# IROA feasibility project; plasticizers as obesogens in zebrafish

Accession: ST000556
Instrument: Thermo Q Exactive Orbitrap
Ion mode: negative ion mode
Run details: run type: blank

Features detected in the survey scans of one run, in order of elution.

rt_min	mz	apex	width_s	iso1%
0.57	230.936	2.3e4	3	-
0.57	426.896	1.1e4	3	-
0.57	227.900	9.4e3	3	-
0.57	231.955	8.0e3	4	-
0.57	332.899	5.8e3	2	-
0.57	256.955	3.3e4	4	-
0.57	148.967	2.9e4	3	-
0.57	314.918	2.3e4	3	-
0.57	280.940	1.1e4	2	-
0.57	270.928	9.4e3	3	-
0.57	195.811	2.4e4	2	-
0.57	114.984	8.9e3	1	-
0.57	203.983	5.3e3	5	-
0.58	207.836	2.4e4	3	-
0.58	298.916	2.3e4	4	-
0.58	204.956	2.3e4	3	-
0.58	190.941	1.1e4	2	-
0.58	231.978	1.0e4	4	-
0.58	204.946	8.5e3	2	-
0.58	204.980	2.6e4	4	-
0.58	278.980	1.4e4	2	-
0.58	240.897	1.2e4	3	-
0.58	420.879	5.8e3	2	-
0.59	205.840	2.8e4	2	-
0.59	290.947	1.8e4	3	-
0.59	156.963	1.7e4	3	-
0.59	164.836	1.5e4	3	-
0.59	154.974	1.3e4	3	-
0.59	254.941	1.3e4	1	-
0.59	320.887	1.2e4	2	-
0.59	221.942	1.1e4	4	-
0.59	199.805	1.0e4	2	-
0.59	124.983	1.0e4	2	-
0.59	168.949	9.4e3	2	-
0.59	231.894	6.0e3	2	-
0.59	158.978	3.9e4	3	-
0.59	334.921	2.8e4	15	-
0.59	174.828	2.8e4	2	-
0.59	197.807	2.5e4	3	-
0.59	230.955	1.8e4	2	-
0.59	166.924	1.7e4	3	-
0.59	180.982	5.7e3	4	-
0.59	232.974	3.6e4	8	-
0.59	100.988	2.8e4	2	-
0.59	144.923	2.4e4	4	-
0.59	132.868	1.9e4	4	-
0.59	244.929	1.5e4	1	-
0.59	180.900	1.0e4	2	-
0.59	352.931	1.0e4	2	-
0.59	181.977	1.0e4	1	-
0.59	350.890	5.7e3	2	-
0.60	216.929	4.1e4	33	-
0.60	304.914	2.7e4	4	-
0.60	222.935	2.7e4	3	-
0.60	175.959	2.7e4	7	-
0.60	134.865	2.0e4	3	-
0.60	160.918	2.0e4	2	-
0.60	132.995	1.6e4	4	-
0.60	344.880	1.5e4	2	-
0.60	178.884	1.2e4	3	-
0.60	272.899	1.1e4	1	-
0.60	118.965	6.0e3	5	-
0.60	302.898	1.5e4	2	-
0.60	102.949	1.3e4	4	-
0.60	136.910	9.2e3	3	-
0.60	136.863	6.0e3	3	-
0.60	73.996	5.5e3	2	-
0.60	90.980	5.4e3	4	-
0.61	208.917	1.3e4	3	-
0.61	228.941	5.5e3	3	-
0.61	111.020	5.7e3	5	-
0.62	113.035	8.8e3	10	-
0.62	202.950	5.7e3	2	-
0.63	328.907	1.6e4	1	-
0.63	78.958	1.3e4	1	-
0.63	254.884	1.2e4	3	-
0.63	258.915	1.1e4	8	-
0.63	366.861	6.0e3	5	-
0.63	208.947	1.9e4	5	-
0.63	530.878	1.8e4	5	-
0.63	121.030	1.4e4	1	-
0.63	306.900	1.4e4	1	-
0.63	256.901	1.3e4	2	-
0.63	320.924	1.1e4	2	-
0.63	74.961	6.1e3	7	-
0.64	148.944	2.2e4	3	-
0.64	352.906	1.4e4	1	-
0.64	123.902	1.4e4	3	-
0.64	308.914	4.6e4	3	-
0.64	376.902	3.4e4	3	-
0.64	558.878	2.0e4	2	-
0.64	380.928	1.9e4	3	-
0.64	374.887	1.4e4	3	-
0.64	127.015	5.9e3	8	-
0.64	125.900	5.5e3	4	-
0.65	211.981	3.2e4	3	-
0.65	236.916	3.1e4	3	-
0.65	490.865	3.0e4	2	-
0.65	444.889	2.5e4	2	-
0.65	254.926	2.1e4	2	-
